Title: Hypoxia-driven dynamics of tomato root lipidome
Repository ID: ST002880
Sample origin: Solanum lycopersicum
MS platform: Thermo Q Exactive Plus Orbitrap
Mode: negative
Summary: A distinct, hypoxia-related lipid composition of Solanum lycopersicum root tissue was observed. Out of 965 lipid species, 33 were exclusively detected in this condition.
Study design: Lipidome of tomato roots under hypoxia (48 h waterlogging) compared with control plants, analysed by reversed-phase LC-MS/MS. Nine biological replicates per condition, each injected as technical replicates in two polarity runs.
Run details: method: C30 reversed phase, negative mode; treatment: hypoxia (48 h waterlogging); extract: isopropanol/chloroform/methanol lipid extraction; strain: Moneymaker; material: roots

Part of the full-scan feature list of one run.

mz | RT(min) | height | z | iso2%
590.4873 | 15.95 | 6.3e4 | - | -
160.8916 | 15.96 | 6.7e4 | - | -
112.9804 | 15.97 | 1.5e5 | - | -
738.5506 | 15.97 | 6.4e4 | 1 | 17
114.9327 | 15.98 | 2.0e5 | - | -
113.0228 | 15.98 | 2.0e5 | - | -
127.0387 | 15.98 | 6.2e4 | - | -
113.9875 | 15.99 | 5.3e5 | - | -
112.9802 | 15.99 | 1.6e5 | - | -
589.4840 | 15.99 | 1.5e5 | - | -
826.5607 | 15.99 | 7.6e4 | - | -
173.9253 | 16.00 | 8.4e4 | - | -
598.5419 | 16.00 | 6.5e4 | - | -
856.6076 | 16.01 | 2.2e5 | - | -
112.9460 | 16.05 | 1.4e5 | - | -
113.0238 | 16.05 | 1.3e5 | - | -
857.6111 | 16.05 | 1.3e5 | - | -
756.5552 | 16.05 | 1.3e5 | 1 | -
832.6077 | 16.09 | 2.3e5 | - | -
117.9177 | 16.12 | 2.4e5 | - | -
112.9802 | 16.12 | 1.4e5 | - | -
801.5739 | 16.12 | 1.2e5 | 1 | 15
833.6112 | 16.12 | 1.1e5 | 1 | -
190.9204 | 16.12 | 6.2e4 | - | -
113.9875 | 16.12 | 5.2e5 | - | -
113.9249 | 16.12 | 4.0e5 | - | -
113.0226 | 16.12 | 2.0e5 | - | -
101.9400 | 16.12 | 6.6e4 | - | -
134.9206 | 16.16 | 9.4e4 | - | -
158.9811 | 16.18 | 6.1e4 | - | -
112.9466 | 16.19 | 8.7e4 | - | -
158.9897 | 16.20 | 1.1e5 | - | -
142.9278 | 16.22 | 3.4e5 | - | -
535.4158 | 16.22 | 2.5e5 | 1 | 11
112.9803 | 16.22 | 1.6e5 | - | -
158.9676 | 16.22 | 6.8e4 | - | -
146.9223 | 16.24 | 8.6e4 | - | -
814.5608 | 16.25 | 5.2e5 | 1 | 15
113.9875 | 16.25 | 5.3e5 | - | -
112.9450 | 16.25 | 1.6e5 | - | -
828.5926 | 16.25 | 1.3e5 | - | -
156.9800 | 16.26 | 5.1e5 | - | -
256.9062 | 16.26 | 9.0e4 | - | -
158.9677 | 16.26 | 7.2e4 | - | -
200.8582 | 16.27 | 3.4e5 | - | -
135.8936 | 16.28 | 6.2e4 | - | -
827.5901 | 16.29 | 2.7e5 | - | -
136.8904 | 16.29 | 1.5e5 | - | -
303.8985 | 16.29 | 1.1e5 | - | -
134.8934 | 16.30 | 4.1e5 | - | -
227.9815 | 16.31 | 6.2e4 | 1 | -
117.9177 | 16.32 | 2.4e5 | - | -
158.9812 | 16.32 | 6.6e4 | - | -
118.9351 | 16.33 | 9.4e4 | - | -
146.9207 | 16.34 | 1.7e5 | 1 | -
213.9102 | 16.35 | 2.2e5 | - | -
145.9256 | 16.35 | 1.1e5 | - | -
201.8584 | 16.35 | 7.3e4 | - | -
115.9151 | 16.35 | 6.4e4 | - | -
112.9465 | 16.36 | 9.4e4 | - | -
259.9006 | 16.39 | 1.8e5 | - | -
763.5496 | 16.39 | 7.6e4 | 1 | -
113.9249 | 16.40 | 4.5e5 | - | -
114.9327 | 16.40 | 2.7e5 | - | -
336.8557 | 16.40 | 1.3e5 | 1 | -
333.8560 | 16.40 | 9.3e4 | - | -
102.9305 | 16.41 | 6.7e4 | - | -
189.9204 | 16.42 | 4.3e5 | - | -
199.8504 | 16.42 | 1.0e5 | - | -
142.9278 | 16.43 | 4.0e5 | - | -
113.0235 | 16.46 | 1.6e5 | - | -
334.8547 | 16.46 | 8.5e4 | - | -
330.8570 | 16.46 | 7.0e4 | - | -
158.9812 | 16.46 | 6.6e4 | - | -
115.9236 | 16.46 | 6.4e4 | - | -
133.9223 | 16.47 | 3.7e5 | - | -
471.3843 | 16.48 | 3.1e5 | - | -
145.0495 | 16.49 | 2.1e5 | - | -
117.9177 | 16.49 | 2.8e5 | - | -
113.0228 | 16.49 | 1.9e5 | - | -
113.9875 | 16.50 | 4.8e5 | - | -
756.5551 | 16.50 | 2.5e5 | 1 | 16
130.9277 | 16.50 | 1.7e5 | - | -
112.9804 | 16.50 | 1.7e5 | - | -
115.9152 | 16.50 | 6.8e4 | - | -
160.8916 | 16.50 | 6.5e4 | - | -
112.9803 | 16.51 | 1.5e5 | - | -
472.3876 | 16.51 | 1.4e5 | - | -
157.0496 | 16.51 | 6.9e4 | - | -
156.8938 | 16.51 | 6.4e4 | - | -
115.9155 | 16.51 | 6.3e4 | - | -
127.0388 | 16.53 | 6.2e4 | - | -
112.9461 | 16.56 | 1.3e5 | - | -
210.9159 | 16.56 | 1.1e5 | - | -
134.9206 | 16.56 | 9.1e4 | - | -
146.9224 | 16.56 | 6.4e4 | - | -
113.9875 | 16.58 | 5.2e5 | - | -
160.9344 | 16.58 | 1.0e5 | - | -
188.8871 | 16.58 | 7.4e4 | - | -
113.0241 | 16.63 | 1.0e5 | - | -
158.9897 | 16.64 | 1.0e5 | - | -
744.5558 | 16.64 | 6.3e4 | 1 | -
113.0228 | 16.66 | 1.9e5 | - | -
257.9085 | 16.66 | 8.5e4 | - | -
112.9809 | 16.67 | 1.6e5 | - | -
827.5899 | 16.67 | 9.8e4 | 1 | -
113.0236 | 16.71 | 1.8e5 | - | -
112.9460 | 16.73 | 1.6e5 | - | -
113.9875 | 16.75 | 5.4e5 | - | -
113.0226 | 16.75 | 1.7e5 | - | -
112.9803 | 16.76 | 1.6e5 | - | -
112.9807 | 16.76 | 1.5e5 | - | -
112.9450 | 16.77 | 1.6e5 | - | -
158.9898 | 16.77 | 1.1e5 | - | -
180.9724 | 16.77 | 7.9e4 | - | -
113.9875 | 16.81 | 5.1e5 | - | -
112.9799 | 16.81 | 1.6e5 | - | -
991.6578 | 16.81 | 1.2e5 | 1 | 24
722.5556 | 16.82 | 9.1e4 | 1 | 12
112.9458 | 16.83 | 1.5e5 | - | -
113.0231 | 16.85 | 1.8e5 | - | -
112.9804 | 16.85 | 1.4e5 | - | -
654.5682 | 16.85 | 6.4e4 | - | -
756.5552 | 16.87 | 7.8e4 | 1 | -
928.6348 | 16.92 | 2.0e5 | 1 | -
861.6505 | 16.94 | 3.9e5 | 1 | -
248.9603 | 16.94 | 3.2e5 | 1 | -
937.5336 | 16.95 | 3.1e5 | 1 | 34
974.6242 | 16.95 | 2.6e5 | 1 | -
681.5120 | 16.95 | 1.1e5 | 1 | 12
294.9503 | 16.97 | 9.6e4 | - | -
341.8573 | 16.97 | 8.5e4 | - | -
280.8983 | 16.97 | 7.2e4 | - | -
637.5052 | 16.97 | 7.2e4 | 1 | -
261.9141 | 16.98 | 1.1e5 | - | -
158.9675 | 16.98 | 7.3e4 | - | -
158.9812 | 16.98 | 7.2e4 | - | -
113.9875 | 16.98 | 3.9e5 | - | -
114.9327 | 16.98 | 2.2e5 | - | -
146.9223 | 16.98 | 1.0e5 | 1 | -
135.8936 | 16.98 | 9.0e4 | - | -
117.9350 | 16.99 | 5.7e5 | - | -
136.8904 | 16.99 | 2.5e5 | - | -
112.9799 | 17.02 | 1.2e5 | - | -
849.5887 | 17.02 | 1.1e5 | - | -
112.9808 | 17.04 | 1.3e5 | - | -
112.9453 | 17.05 | 1.5e5 | - | -
158.9689 | 17.05 | 6.9e4 | - | -
113.9875 | 17.06 | 4.7e5 | - | -
138.0184 | 17.06 | 1.3e5 | - | -
113.0233 | 17.07 | 1.2e5 | - | -
932.6753 | 17.09 | 2.1e5 | 1 | 22
113.9875 | 17.10 | 4.5e5 | - | -
112.9798 | 17.12 | 1.3e5 | - | -
112.9804 | 17.14 | 1.4e5 | - | -
156.9800 | 17.15 | 5.7e5 | - | -
113.9875 | 17.15 | 5.3e5 | - | -
840.5761 | 17.15 | 4.3e5 | 1 | -
117.9177 | 17.15 | 2.7e5 | - | -
113.0229 | 17.15 | 2.1e5 | - | -
256.9062 | 17.15 | 8.5e4 | - | -
158.9678 | 17.15 | 7.8e4 | - | -
158.9812 | 17.15 | 7.6e4 | - | -
159.0394 | 17.15 | 6.5e4 | - | -
158.9896 | 17.16 | 1.0e5 | - | -
112.9461 | 17.17 | 1.4e5 | - | -
158.9896 | 17.19 | 8.5e4 | - | -
117.9177 | 17.20 | 2.5e5 | - | -
115.9154 | 17.21 | 6.5e4 | - | -
142.9278 | 17.25 | 4.1e5 | - | -
112.9801 | 17.25 | 1.6e5 | - | -
134.9206 | 17.25 | 1.1e5 | - | -
115.9151 | 17.25 | 6.6e4 | - | -
160.9344 | 17.26 | 8.6e4 | - | -
334.8546 | 17.26 | 7.9e4 | - | -
184.8890 | 17.26 | 6.3e4 | - | -
336.8557 | 17.27 | 1.2e5 | - | -
303.8985 | 17.27 | 1.1e5 | 1 | -
199.8504 | 17.27 | 8.2e4 | - | -
201.8584 | 17.27 | 7.2e4 | - | -
330.8569 | 17.27 | 7.1e4 | - | -
160.8916 | 17.29 | 6.5e4 | - | -
461.4002 | 17.31 | 3.1e5 | 1 | 9
145.0495 | 17.32 | 2.1e5 | - | -
112.9805 | 17.33 | 1.7e5 | - | -
113.0240 | 17.33 | 1.1e5 | - | -
575.3931 | 17.34 | 8.3e4 | 1 | -
158.9897 | 17.34 | 9.5e4 | - | -
257.9085 | 17.34 | 7.5e4 | - | -
113.0216 | 17.34 | 6.9e4 | - | -
113.9875 | 17.36 | 5.8e5 | - | -
744.5554 | 17.36 | 4.3e5 | 1 | 15
113.0231 | 17.36 | 2.1e5 | - | -
828.5764 | 17.36 | 1.8e5 | - | -
829.5794 | 17.38 | 9.2e4 | - | -
842.5868 | 17.38 | 6.9e4 | 1 | -
158.9897 | 17.40 | 9.7e4 | - | -
117.9349 | 17.43 | 3.9e5 | - | -
112.9802 | 17.43 | 1.5e5 | - | -
113.0238 | 17.45 | 1.4e5 | - | -
248.9603 | 17.47 | 2.7e5 | - | -
113.0228 | 17.49 | 2.0e5 | - | -
100.9245 | 17.49 | 1.4e5 | - | -
112.9444 | 17.49 | 1.1e5 | - | -
197.9624 | 17.49 | 7.5e4 | - | -
138.0184 | 17.50 | 1.3e5 | - | -
342.8550 | 17.50 | 1.0e5 | - | -
117.9350 | 17.53 | 4.5e5 | - | -
113.0236 | 17.55 | 1.9e5 | - | -
844.6521 | 17.56 | 1.8e5 | 1 | -
112.9457 | 17.56 | 1.7e5 | - | -
142.9278 | 17.57 | 2.6e5 | - | -
113.0222 | 17.59 | 1.4e5 | - | -
846.6230 | 17.59 | 1.2e5 | 1 | 18
142.9278 | 17.63 | 3.6e5 | - | -
113.9875 | 17.64 | 5.1e5 | - | -
112.9801 | 17.64 | 1.6e5 | - | -
609.5579 | 17.64 | 7.4e4 | 1 | -
765.5290 | 17.65 | 1.7e5 | 1 | 14
874.6628 | 17.68 | 2.5e5 | - | -
142.9278 | 17.71 | 3.4e5 | - | -
875.6662 | 17.71 | 1.3e5 | 1 | -
280.8983 | 17.71 | 7.7e4 | - | -
274.8958 | 17.71 | 6.9e4 | - | -
158.9678 | 17.71 | 6.3e4 | - | -
200.8582 | 17.73 | 3.9e5 | - | -
782.5708 | 17.73 | 2.4e5 | 1 | 13
113.0230 | 17.73 | 2.2e5 | - | -
121.0281 | 17.73 | 2.1e5 | 1 | -
201.8584 | 17.73 | 9.8e4 | - | -
333.8559 | 17.73 | 8.4e4 | - | -
143.0702 | 17.73 | 6.7e4 | - | -
256.9062 | 17.74 | 1.1e5 | - | -
294.9503 | 17.74 | 7.8e4 | 1 | -
135.8936 | 17.77 | 9.0e4 | - | -
136.8904 | 17.77 | 2.5e5 | - | -
259.9006 | 17.77 | 2.3e5 | - | -
112.9808 | 17.77 | 1.3e5 | - | -
112.9464 | 17.77 | 1.2e5 | - | -
158.9812 | 17.79 | 6.8e4 | - | -
112.9804 | 17.84 | 1.7e5 | - | -
529.4626 | 17.87 | 9.1e4 | 1 | -
158.9678 | 17.88 | 8.5e4 | - | -
849.5888 | 17.88 | 8.0e4 | 1 | -
842.6364 | 17.89 | 4.4e5 | 1 | 16
142.9278 | 17.89 | 3.0e5 | - | -
158.9681 | 17.89 | 6.3e4 | - | -
796.5867 | 17.90 | 9.7e4 | 1 | -
956.6135 | 17.90 | 8.6e4 | 1 | 33
910.6239 | 17.90 | 7.5e4 | 1 | -
156.9800 | 17.91 | 5.2e5 | - | -
100.9245 | 17.91 | 2.0e5 | - | -
187.0968 | 17.94 | 5.2e5 | 1 | -
137.0232 | 17.94 | 3.2e5 | - | -
159.0652 | 17.94 | 3.0e5 | - | -
128.9273 | 17.94 | 2.0e5 | - | -
144.9765 | 17.94 | 1.5e5 | - | -
129.0180 | 17.94 | 1.2e5 | - | -
146.9379 | 17.94 | 1.2e5 | - | -
162.0186 | 17.94 | 1.1e5 | - | -
165.0183 | 17.94 | 8.2e4 | - | -
101.9400 | 17.94 | 7.1e4 | - | -
146.9302 | 17.94 | 7.0e4 | - | -
105.0178 | 17.94 | 6.3e4 | - | -
173.0810 | 17.97 | 3.3e5 | - | -
293.1760 | 17.97 | 1.5e5 | 1 | -
128.0340 | 17.97 | 1.1e5 | - | -
171.0654 | 17.97 | 7.2e4 | - | -
113.0229 | 18.06 | 2.2e5 | - | -
736.5714 | 18.07 | 1.1e5 | 1 | 17
112.9463 | 18.08 | 1.2e5 | - | -
782.5613 | 18.08 | 8.8e4 | 1 | -
112.9803 | 18.10 | 1.5e5 | - | -
668.5840 | 18.10 | 1.1e5 | - | -
113.9875 | 18.11 | 5.4e5 | - | -
112.9449 | 18.11 | 1.7e5 | - | -
148.9177 | 18.11 | 7.2e4 | - | -
100.9245 | 18.15 | 2.2e5 | 1 | -
874.6632 | 18.15 | 2.0e5 | - | -
214.9088 | 18.15 | 6.5e4 | - | -
146.9207 | 18.16 | 1.7e5 | - | -
210.9159 | 18.16 | 1.2e5 | - | -
134.9206 | 18.16 | 9.4e4 | - | -
115.9150 | 18.16 | 6.3e4 | - | -
160.9173 | 18.18 | 2.3e5 | - | -
115.9596 | 18.20 | 6.4e4 | - | -
113.9875 | 18.21 | 4.7e5 | - | -
142.9278 | 18.21 | 4.0e5 | - | -
114.9327 | 18.21 | 2.7e5 | - | -
113.0235 | 18.21 | 1.9e5 | - | -
130.9277 | 18.21 | 1.7e5 | - | -
158.9813 | 18.21 | 6.5e4 | - | -
113.9249 | 18.22 | 4.4e5 | - | -
112.9459 | 18.24 | 1.6e5 | - | -
875.6666 | 18.26 | 9.4e4 | - | -
160.9344 | 18.26 | 8.0e4 | - | -
113.9875 | 18.27 | 4.8e5 | - | -
114.9327 | 18.27 | 2.8e5 | - | -
117.9177 | 18.27 | 2.6e5 | - | -
134.9206 | 18.27 | 1.1e5 | - | -
162.8924 | 18.27 | 9.7e4 | - | -
146.9223 | 18.27 | 8.6e4 | - | -
158.9676 | 18.27 | 7.2e4 | - | -
115.9151 | 18.27 | 7.1e4 | - | -
854.5919 | 18.28 | 1.9e5 | 1 | -
130.9277 | 18.28 | 1.7e5 | - | -
113.0227 | 18.31 | 1.9e5 | - | -
768.5883 | 18.31 | 8.6e4 | - | -
112.9809 | 18.31 | 1.5e5 | - | -
884.6390 | 18.32 | 3.3e5 | - | -
812.5719 | 18.34 | 3.6e5 | 1 | 18
112.9448 | 18.35 | 1.7e5 | - | -
885.6425 | 18.35 | 1.6e5 | - | -
127.0387 | 18.39 | 6.2e4 | - | -
101.9323 | 18.41 | 2.8e5 | - | -
112.9463 | 18.41 | 1.6e5 | - | -
113.0239 | 18.41 | 1.5e5 | - | -
145.0859 | 18.41 | 7.5e4 | - | -
117.9177 | 18.42 | 2.6e5 | - | -
158.9813 | 18.42 | 7.4e4 | - | -
158.9683 | 18.43 | 6.7e4 | - | -
117.9177 | 18.45 | 2.4e5 | - | -
100.9245 | 18.45 | 2.0e5 | - | -
112.9801 | 18.45 | 1.8e5 | - | -
147.9200 | 18.45 | 7.8e4 | - | -
127.0387 | 18.48 | 6.6e4 | - | -
112.9447 | 18.51 | 1.6e5 | - | -
160.8916 | 18.52 | 6.6e4 | - | -
122.0234 | 18.53 | 6.8e4 | - | -
100.9245 | 18.57 | 2.0e5 | - | -
112.9461 | 18.57 | 1.9e5 | - | -
112.9801 | 18.57 | 1.8e5 | - | -
113.0244 | 18.57 | 7.5e4 | - | -
121.0281 | 18.58 | 2.1e5 | - | -
873.6424 | 18.58 | 1.5e5 | - | -
158.9678 | 18.58 | 7.1e4 | - | -
103.0386 | 18.58 | 1.4e5 | - | -
158.9897 | 18.58 | 1.1e5 | - | -
872.6389 | 18.60 | 3.0e5 | - | -
113.0229 | 18.62 | 2.3e5 | - | -
856.6519 | 18.63 | 8.9e4 | 1 | -
851.6043 | 18.63 | 9.3e4 | 1 | -
112.9455 | 18.65 | 1.7e5 | - | -
146.9223 | 18.69 | 9.1e4 | - | -
142.9278 | 18.71 | 3.3e5 | - | -
858.6674 | 18.71 | 7.4e4 | 1 | -
158.9679 | 18.71 | 7.2e4 | - | -
112.9802 | 18.72 | 1.7e5 | - | -
113.9875 | 18.74 | 5.7e5 | - | -
113.9248 | 18.74 | 3.4e5 | - | -
117.9177 | 18.74 | 2.6e5 | - | -
112.9448 | 18.74 | 1.9e5 | - | -
112.9804 | 18.74 | 1.5e5 | - | -
136.8904 | 18.74 | 1.8e5 | - | -
274.8958 | 18.75 | 6.4e4 | - | -
100.9245 | 18.76 | 1.8e5 | - | -
201.8584 | 18.76 | 8.0e4 | - | -
113.0233 | 18.77 | 1.9e5 | - | -
142.9278 | 18.79 | 3.1e5 | - | -
784.5865 | 18.79 | 2.3e5 | 1 | 18
112.9459 | 18.79 | 1.8e5 | - | -
158.9896 | 18.79 | 1.0e5 | - | -
113.0237 | 18.81 | 1.6e5 | - | -
294.9503 | 18.82 | 8.1e4 | 1 | -
998.7225 | 18.82 | 8.0e4 | 1 | -
158.9813 | 18.82 | 6.6e4 | - | -
145.0495 | 18.83 | 2.2e5 | - | -
197.9625 | 18.83 | 7.5e4 | - | -
112.9447 | 18.84 | 1.5e5 | - | -
113.0222 | 18.84 | 1.4e5 | - | -
113.0234 | 18.87 | 2.0e5 | - | -
158.9897 | 18.88 | 1.1e5 | - | -
160.8915 | 18.89 | 7.0e4 | - | -
112.9457 | 18.90 | 1.7e5 | - | -
113.0222 | 18.90 | 1.6e5 | - | -
112.9801 | 18.91 | 1.6e5 | - | -
112.9444 | 18.94 | 1.5e5 | - | -
127.0387 | 18.94 | 6.7e4 | - | -
114.9884 | 18.95 | 1.2e5 | - | -
113.9875 | 18.96 | 5.5e5 | - | -
113.0235 | 18.97 | 1.8e5 | - | -
117.9177 | 18.98 | 2.2e5 | - | -
115.9151 | 18.98 | 6.3e4 | - | -
112.9801 | 18.99 | 1.8e5 | - | -
222.8778 | 19.04 | 3.6e5 | 1 | -
228.9054 | 19.04 | 1.1e5 | - | -
334.8547 | 19.04 | 1.1e5 | - | -
135.8936 | 19.04 | 6.9e4 | - | -
219.8782 | 19.05 | 2.1e5 | - | -
259.9007 | 19.05 | 1.9e5 | - | -
113.0225 | 19.05 | 1.8e5 | - | -
221.8784 | 19.05 | 1.5e5 | - | -
224.8798 | 19.05 | 1.4e5 | - | -
218.8774 | 19.05 | 1.3e5 | - | -
190.8876 | 19.05 | 1.0e5 | - | -
330.8570 | 19.05 | 8.5e4 | 1 | 78
280.8983 | 19.05 | 7.8e4 | - | -
335.8560 | 19.05 | 7.4e4 | - | -
274.8958 | 19.05 | 6.4e4 | - | -
200.8582 | 19.06 | 3.3e5 | - | -
